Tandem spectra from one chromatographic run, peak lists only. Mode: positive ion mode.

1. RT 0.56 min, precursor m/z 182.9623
strong: [134.9989; 153.0095; 162.9939]
weak: [113.9638; 116.9883; 144.9833; 172.9781]

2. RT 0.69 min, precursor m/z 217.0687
strong: [163.9864; 193.9966; 212.0075; 217.0687]
weak: [80.9480; 82.9452; 97.0647; 100.0244; 117.0705; 134.8867; 156.9546; 161.9409; 179.9498; 181.9969; 199.1071; 211.9528]

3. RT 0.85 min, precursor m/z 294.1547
strong: [244.1185; 262.1283; 276.1437; 294.1574]
weak: [83.0492; 85.0284; 88.0758; 95.0491; 97.0649; 99.0438; 100.0758; 110.0602; 111.0439; 114.0913; 121.0283; 124.0758; 125.0600; 126.0550; 128.0708; 129.0547; 130.0862; 131.0707; 138.0918; 146.0811; 148.0762; 148.0968; 170.0816; 174.1125; 181.0496; 190.9893; 195.0654; 212.0920; 226.1078; 230.1016; 258.1349; 276.1081]

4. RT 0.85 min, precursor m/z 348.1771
strong: [331.1500; 348.1799]
weak: [82.0652; 84.0444; 86.0604; 97.0762; 108.0810; 109.0649; 110.0601; 124.0755; 127.0866; 128.0705; 134.0605; 135.0442; 136.0619; 136.0759; 137.0596; 152.0709; 164.0710; 177.1026; 178.0865; 180.0657; 194.0809; 195.1125; 198.0757; 212.0923; 213.1232; 227.1395; 229.1187; 230.1507; 271.1280; 289.1394; 290.1233; 299.1237; 313.1392; 330.1692]

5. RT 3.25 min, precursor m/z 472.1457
strong: [227.1067; 253.0860; 257.0806; 257.1161; 271.0958; 285.0754; 287.0911; 299.0909; 299.1266; 309.1107; 311.1284; 313.1065; 327.0865; 327.1230; 329.1016; 331.1175; 345.0964; 345.1347; 347.1123; 355.1171; 359.1125; 363.1073; 369.0942; 373.0913; 373.1318; 377.0869; 391.0938; 391.1455; 401.1227; 409.1133; 409.1548; 419.0956; 419.1411; 437.1053; 437.1563; 455.1600]

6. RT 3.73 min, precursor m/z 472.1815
strong: [213.0908; 241.0851; 243.1016; 269.1165; 271.0963; 285.1121; 289.1088; 297.1115; 299.0906; 299.1272; 303.1231; 313.1064; 317.1024; 327.1236; 329.1382; 331.0810; 331.1170; 341.1029; 345.0977; 345.1372; 355.1173; 359.1133; 363.1077; 373.1282; 377.1237; 387.1080; 391.1012; 391.1450; 401.1223; 405.1198; 409.1571; 419.0914; 419.1379; 437.1013; 437.1511; 455.1653]

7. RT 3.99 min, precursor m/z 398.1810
strong: [185.0957; 215.1073; 231.1011; 243.1015; 257.1176; 271.0982; 271.1323; 273.1112; 275.0904; 285.1112; 289.1065; 299.0908; 299.1270; 303.0863; 303.1231; 317.1018; 317.1385; 320.1133; 327.1227; 334.1289; 335.1128; 335.1498; 338.1241; 345.0962; 345.1334; 348.1089; 352.1408; 362.1219; 363.1075; 363.1448; 366.1147; 380.1361; 381.1179; 381.1565; 398.1841]
weak: [213.0914]

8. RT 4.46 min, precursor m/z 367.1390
strong: [157.1013; 159.0805; 171.1166; 173.0960; 187.0754; 187.1120; 199.1115; 201.0910; 215.1066; 217.0859; 219.1010; 229.0854; 229.1212; 233.1160; 243.1013; 247.0943; 257.1172; 261.1131; 271.0970; 275.1284; 285.1123; 285.1483; 289.1092; 303.1230; 307.1227; 317.1073; 321.1353; 331.1183; 331.1556; 335.1213; 335.1607; 349.1323; 349.1697; 350.1208; 350.1649; 367.1435]

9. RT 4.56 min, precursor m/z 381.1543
strong: [157.1013; 159.0806; 173.0960; 185.0964; 187.1117; 189.0914; 197.0965; 199.1120; 201.0908; 203.1069; 211.1125; 213.0914; 215.1069; 229.0854; 229.1219; 239.1071; 243.1012; 257.1166; 271.0975; 271.1325; 275.0934; 275.1242; 285.1125; 289.1100; 299.1275; 303.1251; 317.1051; 317.1395; 331.1221; 335.1127; 335.1497; 345.1345; 346.1326; 349.1374; 363.1473; 364.1420]

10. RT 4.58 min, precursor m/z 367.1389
strong: [157.1012; 159.0803; 171.1170; 173.0961; 185.0963; 187.0755; 187.1115; 199.1115; 201.0907; 203.1067; 215.1067; 219.1012; 229.0865; 229.1218; 243.1014; 243.1381; 247.0957; 257.1166; 261.1130; 271.0973; 275.1283; 285.1122; 289.1079; 289.1451; 303.1234; 307.1219; 317.1048; 321.1342; 331.1175; 331.1548; 335.1212; 335.1606; 349.1273; 349.1746; 350.1644; 367.1436]

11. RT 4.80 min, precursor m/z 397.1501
strong: [157.1013; 173.0965; 185.0965; 187.1116; 189.0909; 201.0911; 203.1066; 213.0917; 213.1275; 215.1072; 217.0864; 227.1076; 229.1215; 231.1014; 241.0864; 241.1224; 245.1168; 255.1008; 259.0966; 273.1122; 277.1076; 287.1276; 291.1236; 301.1069; 301.1431; 315.1224; 319.1183; 333.1343; 347.1153; 351.1454; 361.1251; 362.1252; 365.1292; 379.1388; 380.1330; 397.1455]

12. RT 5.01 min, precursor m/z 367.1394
strong: [157.1013; 159.0808; 159.1172; 171.1166; 173.0964; 187.0751; 187.1118; 201.0910; 203.1066; 215.1071; 217.1223; 229.0858; 229.1216; 243.1013; 243.1376; 247.0953; 257.1168; 261.1111; 271.0965; 271.1324; 275.1290; 289.1071; 289.1443; 303.1235; 303.1590; 307.1165; 317.1035; 321.1340; 331.1175; 331.1539; 335.1194; 335.1594; 349.1294; 349.1674; 350.1644; 367.1417]

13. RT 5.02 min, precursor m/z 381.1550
strong: [157.1013; 159.0805; 171.1169; 173.0961; 187.1117; 197.0963; 199.1118; 201.0911; 211.1122; 215.1068; 225.0917; 229.0862; 229.1223; 239.1073; 243.1015; 243.1375; 257.1166; 261.1102; 271.0958; 271.1326; 275.1284; 285.1124; 289.1095; 289.1444; 299.1278; 303.1232; 317.1053; 317.1438; 321.1357; 331.1188; 335.1508; 345.1332; 349.1367; 363.1464; 364.1422; 381.1584]

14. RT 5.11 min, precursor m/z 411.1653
strong: [109.0649; 157.1011; 173.0961; 185.0963; 199.1122; 201.0916; 203.1070; 213.0911; 215.1070; 217.0860; 227.1069; 229.1221; 231.1013; 241.1227; 245.1175; 255.1021; 259.0968; 269.1172; 273.1123; 287.1277; 297.1121; 301.1071; 301.1375; 305.1384; 315.1231; 319.1161; 329.1382; 333.1348; 347.1497; 361.1289; 375.1428; 376.1425; 379.1472; 393.1589; 394.1523; 411.1707]

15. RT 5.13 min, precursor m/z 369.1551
strong: [157.1014; 159.1171; 161.0965; 173.0963; 175.0755; 175.1121; 185.0960; 187.1123; 189.0909; 199.1122; 203.0703; 203.1068; 213.0913; 217.0867; 217.1223; 227.1066; 231.1018; 245.0804; 245.1172; 249.1112; 255.1021; 259.0963; 259.1328; 273.1121; 277.1076; 287.1278; 291.0868; 291.1228; 305.1384; 319.1187; 333.1331; 334.1343; 337.1334; 351.1453; 352.1438; 369.1592]

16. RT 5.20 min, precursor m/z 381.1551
strong: [157.1012; 171.1168; 173.0960; 187.1119; 189.0907; 197.0960; 201.0905; 211.1116; 213.0910; 215.1068; 225.0912; 225.1268; 229.0865; 229.1226; 239.1069; 243.1016; 257.1168; 261.1106; 271.0981; 271.1327; 275.1280; 285.1119; 289.1078; 289.1388; 299.1275; 303.1232; 317.1387; 321.1357; 331.1192; 335.1509; 345.1334; 345.1707; 349.1350; 363.1453; 364.1433; 381.1584]

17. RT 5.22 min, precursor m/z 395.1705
strong: [157.1013; 171.1165; 173.0963; 197.0959; 199.1122; 201.0911; 211.1121; 213.0921; 215.1069; 225.1279; 227.1074; 229.0862; 229.1225; 239.1075; 243.1013; 243.1384; 253.1230; 257.1171; 271.0969; 271.1330; 285.1124; 289.1104; 289.1392; 299.1273; 303.1238; 313.1432; 317.1025; 317.1389; 331.1545; 345.1346; 359.1497; 363.1527; 377.1165; 377.1637; 378.1583; 395.1757]

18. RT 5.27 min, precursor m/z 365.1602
strong: [157.1012; 171.1171; 173.0961; 185.0962; 187.1118; 189.0908; 199.1121; 201.0909; 203.1066; 213.0912; 213.1273; 215.1070; 217.0864; 217.1219; 227.1070; 231.1009; 241.0846; 241.1221; 245.1169; 255.1014; 255.1380; 259.0959; 259.1330; 269.1172; 273.1127; 283.1326; 287.0919; 287.1281; 301.1433; 305.1414; 319.1552; 329.1383; 333.1400; 347.1118; 347.1508; 365.1636]

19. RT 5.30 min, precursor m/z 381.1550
strong: [157.1014; 159.0803; 173.0962; 187.1115; 189.0909; 199.1117; 201.0910; 205.0854; 211.1121; 215.1068; 219.1020; 229.0865; 229.1225; 231.1017; 239.1073; 243.1013; 257.1169; 261.1113; 271.0966; 271.1329; 275.1277; 285.1120; 289.1049; 289.1447; 299.1278; 303.1227; 317.1380; 321.1344; 331.1190; 335.1491; 345.1334; 345.1705; 349.1362; 363.1452; 364.1404; 381.1573]

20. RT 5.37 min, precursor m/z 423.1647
strong: [173.0960; 175.0758; 199.1117; 201.0905; 211.1125; 213.1267; 215.1074; 225.0912; 225.1269; 227.1067; 229.0863; 229.1228; 239.1078; 241.1220; 253.1223; 255.1383; 267.1375; 271.0983; 271.1330; 281.1169; 285.1123; 285.1485; 299.1276; 303.1229; 313.1068; 317.1390; 327.1229; 345.1351; 359.1494; 363.1456; 373.1276; 377.1616; 387.1411; 391.1436; 405.1539; 406.1470]

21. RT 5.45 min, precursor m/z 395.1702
strong: [157.1010; 159.0807; 185.0962; 197.0958; 199.1113; 201.0910; 211.1119; 213.0912; 215.1071; 227.1075; 229.0863; 229.1223; 239.1074; 243.1014; 243.1377; 253.1229; 257.1166; 271.0966; 271.1326; 275.1278; 285.1122; 289.1072; 289.1433; 299.1271; 303.1231; 313.1434; 317.1009; 317.1387; 331.1183; 331.1542; 335.1485; 345.1344; 359.1492; 363.1494; 377.1621; 395.1742]

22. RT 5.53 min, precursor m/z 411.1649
strong: [109.0648; 157.1013; 171.1170; 187.1110; 189.0901; 199.1116; 213.0916; 215.1066; 227.1069; 229.1222; 231.1018; 241.1227; 243.1383; 245.1167; 255.1009; 269.1174; 273.1122; 283.1323; 287.1275; 291.1234; 297.1118; 301.1068; 301.1433; 315.1226; 319.1183; 329.1385; 333.1336; 347.1490; 361.1267; 365.1609; 375.1436; 376.1436; 379.1407; 393.1540; 394.1512; 411.1703]

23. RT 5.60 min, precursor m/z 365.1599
strong: [145.1010; 157.1011; 171.1169; 173.0962; 185.0962; 187.1113; 189.0904; 199.1117; 203.1070; 213.0914; 213.1273; 215.1073; 217.0862; 217.1221; 227.1070; 231.1014; 241.1224; 245.1167; 255.1014; 255.1383; 259.0966; 259.1325; 269.1169; 273.1124; 273.1487; 283.1328; 287.1274; 301.1431; 305.1392; 315.1225; 319.1543; 329.1383; 333.1381; 347.1501; 348.1469; 365.1638]

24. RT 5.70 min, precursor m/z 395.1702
strong: [157.1014; 185.0964; 187.1115; 197.0960; 201.0911; 211.1119; 215.1072; 217.1225; 225.0914; 225.1266; 229.0864; 229.1223; 239.1069; 243.1009; 243.1384; 253.1230; 257.0808; 257.1171; 271.1327; 275.1278; 285.1120; 285.1482; 289.1434; 299.1276; 303.1226; 313.1431; 317.1386; 327.1225; 331.1542; 345.1343; 349.1666; 359.1489; 363.1491; 377.1603; 378.1592; 395.1738]

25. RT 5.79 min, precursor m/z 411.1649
strong: [157.1012; 171.1168; 173.0960; 185.0963; 199.1124; 201.0914; 203.1066; 213.0917; 213.1275; 215.1064; 227.1068; 229.1217; 231.1015; 241.0861; 241.1225; 245.1168; 255.1012; 259.0961; 259.1335; 269.1174; 273.1122; 287.1276; 291.1224; 301.1069; 301.1436; 305.1378; 315.1222; 333.1331; 343.1172; 347.1490; 361.1287; 365.1599; 376.1426; 393.1497; 394.1502; 411.1678]

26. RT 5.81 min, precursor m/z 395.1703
strong: [157.1013; 173.0959; 187.1115; 197.0963; 199.1116; 201.0910; 203.1066; 211.1116; 213.0915; 215.1067; 229.0863; 229.1223; 239.1071; 243.1018; 243.1382; 253.1228; 257.1171; 271.1328; 275.1276; 285.1122; 289.1070; 289.1436; 299.1273; 303.1230; 313.1432; 317.1019; 317.1386; 327.1227; 331.1542; 335.1500; 345.1342; 359.1493; 363.1482; 377.1605; 378.1584; 395.1730]

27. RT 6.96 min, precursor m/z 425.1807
strong: [95.0490; 157.1013; 173.0957; 185.0959; 187.1119; 189.0907; 199.1119; 203.1066; 213.0921; 215.1072; 227.1071; 229.1219; 241.1224; 245.1174; 255.1016; 255.1380; 259.1328; 269.1174; 273.1121; 283.1323; 287.1274; 297.1119; 301.1434; 311.1271; 315.1221; 319.1544; 329.1375; 329.1747; 333.1326; 333.1700; 347.1492; 365.1627; 375.1417; 390.1573; 408.1672; 425.1867]

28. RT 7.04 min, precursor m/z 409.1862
strong: [171.1165; 173.0960; 175.0751; 187.1116; 197.0963; 197.1328; 199.1116; 201.0909; 215.1068; 225.1277; 229.1221; 239.1071; 243.1018; 243.1372; 253.1233; 257.1173; 267.1380; 271.0967; 271.1330; 285.1127; 285.1481; 289.1066; 289.1430; 299.1276; 303.1584; 313.1428; 317.1381; 331.1539; 341.1380; 345.1704; 349.1646; 359.1491; 363.1807; 373.1624; 377.1627; 391.1751]

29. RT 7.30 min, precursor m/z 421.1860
strong: [173.0965; 195.1164; 241.1229; 255.1393; 265.1220; 269.1170; 283.1324; 297.1483; 301.1427; 311.1278; 315.1588; 325.1429; 329.1385; 343.1546; 357.1689; 361.1649; 371.1469; 389.1597; 403.1719; 421.1908]
weak: [121.0649; 123.0805; 147.0806; 171.1171; 183.1170; 185.0959; 199.1118; 209.1332; 211.1120; 213.0912; 225.1281; 227.1080; 237.1292; 255.1012; 269.1490; 325.1794]

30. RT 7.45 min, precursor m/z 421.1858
strong: [173.0962; 185.0965; 241.1232; 255.1380; 269.1157; 269.1552; 283.1328; 297.1487; 311.1273; 315.1586; 325.1429; 329.1379; 343.1539; 343.1910; 371.1462; 375.1825; 389.1593; 403.1696; 421.1903]
weak: [133.1013; 157.1014; 159.0803; 199.1117; 213.1274; 225.1273; 227.1068; 237.1289; 255.1026; 265.1218; 279.1378; 297.1121; 301.1433; 311.1645; 329.1743; 357.1705; 361.1664]

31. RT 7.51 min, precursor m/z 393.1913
strong: [157.1014; 161.0962; 173.0959; 183.1169; 185.0959; 185.1325; 187.1122; 199.1120; 203.1066; 213.0912; 213.1270; 215.1063; 227.1068; 227.1422; 241.1220; 245.1167; 255.1011; 255.1380; 259.1323; 269.1190; 269.1522; 273.1150; 273.1469; 283.1331; 287.1275; 297.1481; 301.1432; 315.1222; 315.1586; 329.1749; 333.1699; 343.1544; 347.1876; 357.1705; 361.1656; 375.1813]

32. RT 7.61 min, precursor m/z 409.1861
strong: [119.0856; 157.1013; 159.0803; 171.1169; 173.0964; 183.1162; 187.1116; 197.0963; 211.1115; 215.1071; 225.0914; 225.1273; 229.1226; 239.1070; 243.1017; 243.1381; 253.1216; 257.1169; 257.1537; 271.1328; 285.1125; 285.1487; 289.1434; 299.1275; 299.1638; 303.1584; 313.1433; 317.1383; 331.1538; 345.1699; 349.1656; 359.1480; 363.1830; 377.1596; 391.1731; 409.1906]

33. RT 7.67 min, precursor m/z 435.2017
strong: [107.0854; 119.0853; 123.0806; 135.0805; 171.1168; 183.1168; 195.1172; 199.1116; 211.1482; 213.1274; 223.1122; 227.1064; 241.1228; 253.1582; 255.1013; 259.1336; 269.1163; 269.1535; 279.1376; 283.1325; 293.1523; 297.1480; 311.1269; 311.1631; 315.1585; 325.1432; 339.1587; 343.1541; 357.1700; 371.1868; 375.1808; 385.1641; 399.1793; 403.1755; 417.1899; 435.2045]

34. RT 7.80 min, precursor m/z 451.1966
strong: [167.0703; 173.0965; 211.1114; 225.1283; 239.1065; 253.1224; 267.1379; 271.1327; 295.1688; 299.1272; 313.1434; 355.1514; 359.1478; 373.1617; 451.1995]
weak: [107.0855; 109.0648; 119.0856; 121.1011; 123.0806; 133.1014; 157.1014; 183.1170; 199.1115; 201.0910; 215.1066; 229.1225; 231.1021; 281.1169; 281.1523; 285.1481; 295.1331; 299.1641; 301.1430; 341.1384; 419.1689]

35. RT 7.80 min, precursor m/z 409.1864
strong: [107.0856; 109.0648; 119.0857; 135.0805; 157.1013; 171.1168; 173.0956; 197.0960; 201.0908; 211.1126; 215.1070; 225.1278; 229.1224; 239.1069; 239.1429; 243.1017; 243.1380; 253.1225; 257.1175; 271.1331; 285.1122; 285.1483; 289.1431; 299.1277; 299.1633; 303.1590; 313.1430; 317.1382; 331.1540; 335.1492; 349.1647; 359.1481; 377.1597; 391.1714; 392.1772; 409.1904]

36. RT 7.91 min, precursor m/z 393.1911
strong: [119.0856; 133.1011; 157.1013; 171.1164; 173.0960; 183.1169; 185.0957; 199.1121; 213.0916; 213.1271; 227.1069; 227.1434; 229.1224; 237.1282; 241.0864; 241.1219; 255.1010; 255.1378; 269.1167; 269.1542; 273.1486; 283.1328; 287.1273; 297.1479; 301.1430; 315.1227; 315.1583; 325.1433; 329.1747; 333.1698; 343.1541; 347.1846; 357.1692; 361.1644; 375.1809; 393.1957]

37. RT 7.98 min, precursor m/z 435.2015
strong: [93.0699; 119.0855; 121.1012; 135.0809; 147.0803; 157.1012; 159.1174; 161.0962; 171.1168; 173.0961; 199.1117; 209.1328; 211.1110; 213.0910; 227.1063; 237.1286; 241.1224; 255.1381; 265.1219; 269.1173; 269.1537; 279.1378; 283.1324; 297.1483; 297.1842; 301.1429; 311.1642; 325.1434; 329.1740; 339.1591; 343.1545; 357.1699; 375.1804; 385.1640; 403.1751; 417.1862]

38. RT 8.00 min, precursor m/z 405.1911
strong: [239.1433; 267.1377; 271.1333; 281.1526; 285.1490; 309.1484; 327.1589; 373.1656; 387.1762; 405.1941]
weak: [119.0855; 135.0804; 157.1016; 171.1167; 183.1168; 185.0963; 185.1323; 197.1324; 213.1273; 225.1279; 239.1065; 243.1380; 253.1225; 253.1581; 257.1535; 267.1021; 295.1329; 299.1640; 313.1432; 341.1749; 345.1326; 345.1711; 355.1534; 355.1920; 359.1851; 387.2194]

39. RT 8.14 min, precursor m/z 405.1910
strong: [145.1011; 243.1380; 267.1380; 285.1476; 295.1324; 299.1635; 313.1426; 327.1590; 345.1693; 355.1534; 359.1853; 373.1631; 387.1776; 405.1937]
weak: [107.0856; 119.0856; 133.1011; 157.1018; 159.0803; 161.0959; 185.0961; 197.1325; 211.1125; 225.1275; 239.1431; 253.1220; 253.1588; 281.1540; 299.1268; 309.1479; 309.1843; 313.1796; 323.1648; 327.1953; 331.1542; 341.1747]

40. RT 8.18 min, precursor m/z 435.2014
strong: [93.0698; 105.0698; 109.1012; 119.0856; 121.1011; 143.0856; 145.1012; 157.1015; 159.0804; 169.1015; 173.0964; 185.0968; 213.0911; 227.1067; 229.1222; 237.1281; 241.1229; 255.1375; 265.1212; 269.1538; 279.1376; 283.1327; 297.1485; 311.1635; 315.1588; 325.1424; 339.1588; 343.1554; 343.1908; 357.1697; 375.1805; 385.1642; 389.1957; 399.1779; 403.1747; 417.1846]

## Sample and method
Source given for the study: environmental samples
MS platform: Q Exactive
Preparation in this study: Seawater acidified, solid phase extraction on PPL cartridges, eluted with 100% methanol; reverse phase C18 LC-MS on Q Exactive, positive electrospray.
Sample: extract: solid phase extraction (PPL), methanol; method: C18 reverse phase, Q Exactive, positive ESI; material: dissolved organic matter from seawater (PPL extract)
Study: Lab ETNP 2017 and 2018
